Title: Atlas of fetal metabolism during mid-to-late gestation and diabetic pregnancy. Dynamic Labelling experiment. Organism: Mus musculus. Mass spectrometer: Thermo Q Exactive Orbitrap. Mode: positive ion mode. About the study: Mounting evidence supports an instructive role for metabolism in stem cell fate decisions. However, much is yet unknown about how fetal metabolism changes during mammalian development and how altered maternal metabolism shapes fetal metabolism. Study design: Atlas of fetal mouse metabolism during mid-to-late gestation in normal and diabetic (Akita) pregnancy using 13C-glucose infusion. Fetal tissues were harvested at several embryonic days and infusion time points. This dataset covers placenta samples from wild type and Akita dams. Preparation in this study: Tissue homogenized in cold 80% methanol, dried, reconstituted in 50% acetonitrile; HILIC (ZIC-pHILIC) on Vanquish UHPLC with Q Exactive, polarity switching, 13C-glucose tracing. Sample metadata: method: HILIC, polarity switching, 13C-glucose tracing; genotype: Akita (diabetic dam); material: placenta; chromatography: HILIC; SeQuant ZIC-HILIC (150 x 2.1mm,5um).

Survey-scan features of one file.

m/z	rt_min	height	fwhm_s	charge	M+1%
357.9250	20.64	3.4e3	19	-	-
300.9216	20.69	7.8e3	310	-	-
138.0546	20.69	6.9e3	542	-	-
312.8987	20.69	5.7e3	353	-	-
156.0023	20.69	5.2e3	271	-	-
476.8360	20.69	5.0e3	241	-	-
240.1698	20.69	4.0e3	140	-	-
356.8904	20.69	3.8e3	42	-	-
100.9791	20.69	3.1e3	39	-	-
151.0750	20.75	4.2e3	186	-	-
112.1081	20.75	3.9e3	42	-	-
187.0961	20.75	3.9e3	39	-	-
168.1014	20.75	3.4e3	114	-	-
186.1121	20.75	3.4e3	58	-	-
165.1268	20.75	3.1e3	29	-	-
354.2088	20.75	3.0e3	36	-	-
212.1049	20.80	4.4e4	275	-	-
212.1028	20.80	2.7e4	52	-	-
368.8938	20.80	5.4e3	261	-	-
786.7794	20.80	4.7e3	396	-	-
352.9362	20.80	4.5e3	396	-	-
316.9115	20.80	4.5e3	150	-	-
112.1162	20.80	4.5e3	88	-	-
151.0861	20.80	4.0e3	101	-	-
393.9045	20.80	3.8e3	117	-	-
252.0243	20.80	3.3e3	29	-	-
378.8990	20.86	2.4e4	413	-	-
318.9378	20.86	1.2e4	426	-	-
313.9406	20.86	6.4e3	219	-	-
573.8178	20.86	5.0e3	127	-	-
674.7589	20.86	3.6e3	58	-	-
390.8757	20.91	1.2e4	416	-	-
334.9094	20.91	1.2e4	400	-	-
275.9426	20.91	7.4e3	330	-	-
212.1269	20.91	7.2e3	147	-	-
146.0808	20.91	4.4e3	218	-	-
691.7904	20.91	4.1e3	26	-	-
148.0601	20.91	3.9e3	59	-	-
152.0701	20.91	3.6e3	23	-	-
250.9933	20.96	1.2e4	287	-	-
334.9596	20.96	6.6e3	301	-	-
329.9541	20.96	6.0e3	327	-	-
278.9403	20.96	5.9e3	232	-	-
124.0755	20.96	5.6e3	692	-	-
254.0627	20.96	5.6e3	232	-	-
471.8813	20.96	5.5e3	251	-	-
175.0000	20.96	5.2e3	304	-	-
143.0699	20.96	4.5e3	293	-	-
137.0593	20.96	3.7e3	65	-	-
256.9827	21.02	2.3e4	366	-	-
346.9806	21.02	7.2e3	284	-	-
212.1144	21.02	6.0e3	124	-	-
498.8468	21.02	5.0e3	397	-	-
313.9821	21.02	4.8e3	413	-	-
468.8525	21.02	4.3e3	68	-	-
308.0898	21.02	4.2e3	85	-	-
388.2525	21.02	3.7e3	39	-	-
213.1477	21.02	3.5e3	33	-	-
410.0164	21.02	3.5e3	65	-	-
224.1270	21.02	3.3e3	39	-	-
257.9667	21.07	3.1e4	390	-	-
240.1415	21.07	2.1e4	435	-	-
256.9328	21.07	1.4e4	323	-	-
78.0134	21.07	1.3e4	232	-	-
277.0939	21.07	9.1e3	301	-	-
216.9529	21.07	7.9e3	156	-	-
569.9538	21.07	4.7e3	219	-	-
188.1279	21.07	4.1e3	146	-	-
147.0760	21.07	4.0e3	71	-	-
177.1270	21.07	3.8e3	59	-	-
255.2308	21.07	3.6e3	81	-	-
250.9991	21.07	2.5e3	26	-	-
297.9590	21.13	2.1e4	433	-	-
453.8699	21.13	1.6e4	268	1	35
315.0785	21.13	1.5e4	124	-	-
156.1015	21.13	6.7e3	523	-	-
294.9172	21.13	4.3e3	264	-	-
347.9647	21.13	4.1e3	137	-	-
274.9308	21.13	4.0e3	98	-	-
102.1279	21.13	3.8e3	26	-	-
182.1172	21.13	3.7e3	29	-	-
180.1013	21.13	3.4e3	33	-	-
652.8387	21.13	3.4e3	59	-	-
311.9437	21.18	5.2e4	344	-	-
572.8247	21.18	9.1e3	340	-	-
312.9432	21.18	9.0e3	304	-	-
222.9951	21.18	8.7e3	281	-	-
335.9435	21.18	7.4e3	390	-	-
394.8751	21.18	5.7e3	271	-	-
215.1020	21.18	5.1e3	150	-	-
354.9169	21.18	4.6e3	222	-	-
223.9795	21.18	4.0e3	288	-	-
223.1683	21.18	3.5e3	65	-	-
555.8134	21.18	3.4e3	52	-	-
138.9630	21.18	3.4e3	23	-	-
149.1321	21.18	3.0e3	26	-	-
352.9700	21.18	2.8e3	65	-	-
352.9199	21.23	5.2e4	413	-	-
179.9899	21.23	2.8e4	370	-	-
293.9331	21.23	2.0e4	301	-	-
251.9773	21.23	1.1e4	304	-	-
423.1810	21.23	8.4e3	104	-	-
545.9965	21.23	7.3e3	337	-	-
454.8545	21.23	5.8e3	287	-	-
360.9011	21.23	4.7e3	245	-	-
314.1780	21.23	4.0e3	163	-	-
199.1324	21.23	3.8e3	59	-	-
209.0594	21.23	3.3e3	33	-	-
338.9067	21.29	1.4e4	340	-	-
212.1112	21.29	9.1e3	225	-	-
156.9739	21.29	8.5e3	271	-	-
262.1233	21.29	7.5e3	307	-	-
294.9298	21.29	7.1e3	150	-	-
260.9423	21.29	5.0e3	169	-	-
138.0910	21.29	4.7e3	215	-	-
215.0155	21.29	4.5e3	95	-	-
449.8997	21.29	4.0e3	43	-	-
155.9899	21.34	3.5e4	277	-	-
431.8891	21.34	8.6e3	160	-	-
100.0395	21.34	7.6e3	557	-	-
99.0806	21.34	3.8e3	72	-	-
217.0058	21.39	7.2e3	228	-	-
394.8886	21.39	5.6e3	287	-	-
153.1018	21.39	5.2e3	251	-	-
332.1840	21.39	4.6e3	222	-	-
258.9660	21.39	4.1e3	209	-	-
162.0757	21.39	4.0e3	275	-	-
144.0363	21.39	3.7e3	29	-	-
172.1095	21.39	3.3e3	23	-	-
212.0808	21.45	1.5e4	85	-	-
472.8652	21.45	4.4e3	143	-	-
377.9324	21.45	4.0e3	147	-	-
167.1426	21.45	3.2e3	36	-	-
351.9361	21.51	4.0e4	400	-	-
180.0023	21.51	1.4e4	271	-	-
235.9637	21.51	7.1e3	153	-	-
99.0442	21.51	5.6e3	252	-	-
144.0652	21.51	5.4e3	542	-	-
187.1072	21.51	4.4e3	254	-	-
179.1061	21.51	3.4e3	72	-	-
234.9668	21.56	9.1e3	291	-	-
353.9196	21.56	7.3e3	360	-	-
538.8373	21.56	5.3e3	291	-	-
225.1226	21.56	5.2e3	258	-	-
95.0398	21.56	4.9e3	156	-	-
687.9225	21.56	4.2e3	33	-	-
199.0959	21.56	4.1e3	82	-	-
354.2088	21.56	3.7e3	26	-	-
175.9973	21.56	3.7e3	98	-	-
120.1018	21.62	4.1e4	193	-	-
212.1082	21.62	1.7e4	117	-	-
196.0800	21.62	1.4e4	358	-	-
174.9845	21.62	1.2e4	251	-	-
690.7938	21.62	9.6e3	360	1	40
232.0397	21.62	6.9e3	150	-	-
171.1012	21.62	5.9e3	429	-	-
228.1225	21.62	5.2e3	516	-	-
532.8315	21.62	4.7e3	137	-	-
176.0914	21.62	3.9e3	274	-	-
181.0857	21.62	3.2e3	20	-	-
213.1228	21.62	3.0e3	36	-	-
261.1201	21.67	5.0e4	317	-	-
212.0862	21.67	4.6e4	192	-	-
212.0839	21.67	4.5e4	242	-	-
212.1051	21.67	4.5e4	95	-	-
162.0449	21.67	1.1e4	248	-	-
198.9957	21.67	6.2e3	209	-	-
121.0268	21.67	5.0e3	261	-	-
87.0444	21.67	4.4e3	111	-	-
198.1232	21.67	3.2e3	68	-	-
274.9431	21.73	6.5e4	396	-	-
215.0938	21.73	2.3e4	280	-	-
494.8473	21.73	1.4e4	324	-	-
554.8134	21.73	1.3e4	347	-	-
156.9864	21.73	1.2e4	267	-	-
153.1270	21.73	9.9e3	383	-	-
212.1147	21.73	6.1e3	29	-	-
450.0087	21.73	4.9e3	244	-	-
152.0702	21.73	4.0e3	78	-	-
205.1943	21.73	3.4e3	39	-	-
194.1365	21.73	2.7e3	26	-	-
197.0164	21.78	6.9e4	353	-	-
214.0983	21.78	5.1e4	336	-	-
74.0969	21.78	2.6e4	13	-	-
199.9799	21.78	1.1e4	267	-	-
276.9400	21.78	5.3e3	343	-	-
85.0764	21.78	4.8e3	101	-	-
200.1277	21.78	3.9e3	59	-	-
273.9591	21.83	2.1e4	360	-	-
252.0479	21.83	9.9e3	463	-	-
96.0446	21.83	6.3e3	254	-	-
264.1583	21.83	5.4e3	277	-	-
585.9885	21.83	5.2e3	254	-	-
126.0548	21.83	4.8e3	565	-	-
213.1840	21.83	4.6e3	72	-	-
140.0815	21.83	4.1e3	235	-	-
388.2525	21.83	3.8e3	52	-	-
149.0957	21.83	3.7e3	406	-	-
169.0967	21.83	3.3e3	33	-	-
400.8821	21.89	1.0e4	536	-	-
212.0739	21.89	6.8e3	39	-	-
89.1076	21.89	6.7e3	153	-	-
185.1168	21.89	6.3e3	320	-	-
165.0906	21.89	5.0e3	277	-	-
344.2265	21.89	4.0e3	88	-	-
162.0757	21.89	3.6e3	19	-	-
193.0943	21.94	6.6e4	503	1	10
145.0184	21.94	6.4e4	313	-	-
96.0238	21.94	2.1e4	267	-	-
212.0608	21.94	5.4e3	124	-	-
374.9019	22.00	7.6e4	499	-	-
121.0187	22.00	4.3e4	235	-	-
163.0290	22.00	4.0e4	290	-	-
445.1631	22.00	1.8e4	163	-	-
155.0699	22.00	8.2e3	553	-	-
242.1572	22.00	7.2e3	215	-	-
612.8159	22.00	6.2e3	284	-	-
155.0811	22.00	4.2e3	75	-	-
227.2001	22.00	4.1e3	98	-	-
110.1046	22.00	4.1e3	42	-	-
594.8052	22.00	3.7e3	42	-	-
154.1222	22.00	3.2e3	33	-	-
227.1266	22.00	2.6e3	26	-	-
188.0241	22.05	1.0e4	173	-	-
416.8703	22.05	8.8e3	271	-	-
173.0165	22.05	5.6e3	156	-	-
97.0078	22.05	3.6e3	49	-	-
316.9115	22.05	3.5e3	26	-	-
98.0966	22.05	3.5e3	52	-	-
213.1114	22.05	3.4e3	33	-	-
418.8913	22.05	3.3e3	16	-	-
256.2625	22.05	3.3e3	16	-	-
438.8396	22.11	1.9e4	539	-	-
153.0655	22.11	4.5e3	336	-	-
124.0868	22.11	3.5e3	23	-	-
180.1014	22.11	3.2e3	42	-	-
177.1270	22.11	3.2e3	39	-	-
157.1220	22.16	7.0e3	189	-	-
184.0634	22.16	5.5e3	156	-	-
178.9683	22.16	4.7e3	209	-	-
174.1120	22.16	4.4e3	140	-	-
128.0817	22.16	4.3e3	235	-	-
101.0792	22.16	3.6e3	62	-	-
149.0261	22.16	2.8e3	16	-	-
241.0062	22.16	2.5e3	23	-	-
360.8629	22.21	1.4e4	55	-	-
112.0757	22.21	1.1e4	290	-	-
278.9271	22.21	8.5e3	69	-	-
338.8935	22.21	8.4e3	95	-	-
460.8213	22.21	7.6e3	49	-	-
278.9144	22.21	6.1e3	140	-	-
266.9137	22.21	6.0e3	59	-	-
212.1154	22.21	5.1e3	65	-	-
280.1203	22.21	4.4e3	55	-	-
534.8390	22.21	3.8e3	23	-	-
99.0806	22.21	3.7e3	62	-	-
440.8734	22.21	3.6e3	26	-	-
141.0542	22.21	3.4e3	69	-	-
76.0761	22.21	2.9e3	39	-	-
191.1636	22.21	2.8e3	26	-	-
195.0873	22.27	2.8e4	387	-	-
196.9665	22.27	2.7e4	264	-	-
378.8735	22.27	1.7e4	72	1	21
422.8630	22.27	1.3e4	65	-	-
444.8456	22.27	1.1e4	46	-	-
165.0083	22.27	7.5e3	189	-	-
297.9246	22.27	6.6e3	55	-	-
439.8393	22.27	4.6e3	72	-	-
253.1789	22.27	3.5e3	46	-	-
296.9250	22.32	6.1e4	251	-	-
139.0291	22.32	1.9e4	182	-	-
141.0906	22.32	1.4e4	709	-	-
400.8552	22.32	1.4e4	36	-	-
122.0027	22.32	8.4e3	215	-	-
544.8037	22.32	5.8e3	33	-	-
616.7811	22.32	4.8e3	23	-	-
234.0886	22.32	4.6e3	205	-	-
298.9219	22.32	4.6e3	42	-	-
136.1046	22.32	4.4e3	62	-	-
206.0889	22.32	4.2e3	533	-	-
141.1131	22.32	3.5e3	16	-	-
440.8366	22.32	3.1e3	39	-	-
300.8963	22.38	1.9e4	36	-	-
219.9823	22.38	1.6e4	307	-	-
362.8964	22.38	1.6e4	39	-	-
212.1113	22.38	8.4e3	55	-	-
200.9501	22.38	8.0e3	75	-	-
466.8265	22.38	7.5e3	33	-	-
382.8441	22.38	5.6e3	33	-	-
170.0808	22.38	3.1e3	20	-	-
164.0242	22.38	3.1e3	20	-	-
366.8677	22.43	1.0e4	32	-	-
240.9426	22.43	6.7e3	26	-	-
488.8085	22.43	6.4e3	20	-	-
300.9087	22.43	5.0e3	19	-	-
202.9331	22.43	4.7e3	36	-	-
183.1376	22.43	4.4e3	536	-	-
528.8268	22.43	4.4e3	13	-	-
195.9823	22.43	4.3e3	68	-	-
150.0910	22.43	3.6e3	23	-	-
200.9380	22.43	3.4e3	16	-	-
322.8782	22.49	1.1e4	29	-	-
422.8375	22.49	7.9e3	26	-	-
572.7906	22.49	5.7e3	20	-	-
550.8107	22.49	5.4e3	33	-	-
280.9347	22.49	4.2e3	20	-	-
528.8003	22.49	4.2e3	16	-	-
472.8320	22.49	3.9e3	16	-	-
388.8497	22.54	8.6e3	26	-	-
344.8864	22.54	6.0e3	29	-	-
494.8134	22.54	4.8e3	16	-	-
467.9857	22.54	2.9e3	16	-	-
143.1063	22.60	1.1e4	330	-	-
412.8652	22.60	7.0e3	16	-	-
750.7307	22.60	5.7e3	13	-	-
120.0555	22.60	4.4e3	101	-	-
118.9895	22.60	4.1e3	26	-	-
103.0867	22.60	4.0e3	98	-	-
280.9224	22.60	3.9e3	16	-	-
100.0759	22.65	5.1e4	622	-	-
142.0052	22.65	1.6e4	53	-	-
584.7986	22.65	9.6e3	16	-	-
115.0502	22.65	8.9e3	226	-	-
202.0679	22.65	5.6e3	536	-	-
492.8241	22.65	4.9e3	13	-	-
210.0789	22.65	4.6e3	42	-	-
126.0545	22.65	4.4e3	16	-	-
396.8467	22.65	4.3e3	20	-	-
102.0551	22.70	5.0e4	239	-	-
216.0658	22.70	3.5e4	94	-	-
144.9926	22.70	1.7e4	66	-	-
89.0712	22.70	1.1e4	370	-	-
143.9844	22.70	1.0e4	36	-	-
100.9791	22.70	9.4e3	53	-	-
484.8406	22.70	9.4e3	29	-	-
690.7610	22.70	8.3e3	16	-	-
447.3461	22.70	6.1e3	23	-	-
478.8359	22.70	5.8e3	13	-	-
446.4244	22.70	3.9e3	13	-	-
477.8444	22.76	1.5e4	17	-	-
531.8138	22.76	1.2e4	13	-	-
590.8046	22.76	8.5e3	20	-	-
637.7772	22.76	8.5e3	16	-	-
130.1224	22.76	7.2e3	39	-	-
94.0654	22.76	6.0e3	778	-	-
117.1022	22.76	4.4e3	88	-	-
592.8005	22.81	5.9e4	20	-	-
592.8267	22.81	5.2e4	20	-	-
466.8403	22.81	4.0e4	20	-	-
286.9272	22.81	3.4e4	54	-	-
499.8269	22.81	3.1e4	20	-	-
519.8376	22.81	2.7e4	17	-	-
605.7910	22.81	2.7e4	17	-	-
561.8271	22.81	2.5e4	14	-	-
72.0813	22.81	2.3e4	147	-	-
413.8584	22.81	2.2e4	17	-	-
687.7996	22.81	1.6e4	14	-	-
188.1752	22.81	1.6e4	69	-	-
550.8354	22.81	1.6e4	17	-	-
760.7916	22.81	1.6e4	17	-	-
844.7722	22.81	1.6e4	14	-	-
603.8179	22.81	1.6e4	17	-	-
793.7648	22.81	1.5e4	14	-	-
740.7826	22.81	1.4e4	14	-	-
316.9037	22.81	1.3e4	50	-	-
272.9142	22.81	1.3e4	57	-	-
206.9426	22.81	1.2e4	64	-	-
625.7995	22.81	1.2e4	20	-	-
711.7530	22.81	1.0e4	14	-	-
762.7642	22.81	9.8e3	14	-	-
870.6999	22.81	8.0e3	14	-	-
228.0060	22.81	7.3e3	27	-	-
131.1064	22.81	6.7e3	880	-	-
129.0908	22.81	6.6e3	173	-	-
463.1450	22.81	6.1e3	82	-	-
197.1167	22.81	4.4e3	150	-	-
252.9275	22.87	7.5e4	17	-	-
530.8268	22.87	7.4e4	20	-	-
658.7724	22.87	7.4e4	20	-	-
166.9745	22.87	7.1e4	33	-	-
614.8091	22.87	6.0e4	20	-	-
508.8451	22.87	6.0e4	23	-	-
636.7905	22.87	5.4e4	20	-	-
541.8177	22.87	5.0e4	17	-	-
698.7906	22.87	4.5e4	20	-	-
720.7726	22.87	4.2e4	23	-	-
570.8451	22.87	3.6e4	20	-	-
486.8626	22.87	3.4e4	20	-	-
435.8537	22.87	3.4e4	20	-	-
358.8913	22.87	3.3e4	17	-	-
804.7559	22.87	3.1e4	17	-	-
676.8091	22.87	3.1e4	20	-	-
764.7363	22.87	2.9e4	17	-	-
698.7631	22.87	2.7e4	20	-	-
782.7729	22.87	2.5e4	30	-	-
74.0605	22.87	2.4e4	423	-	-
464.8811	22.87	2.4e4	17	-	-
393.8628	22.87	2.4e4	17	-	-
654.8265	22.87	2.3e4	30	-	-
583.8086	22.87	2.3e4	17	-	-
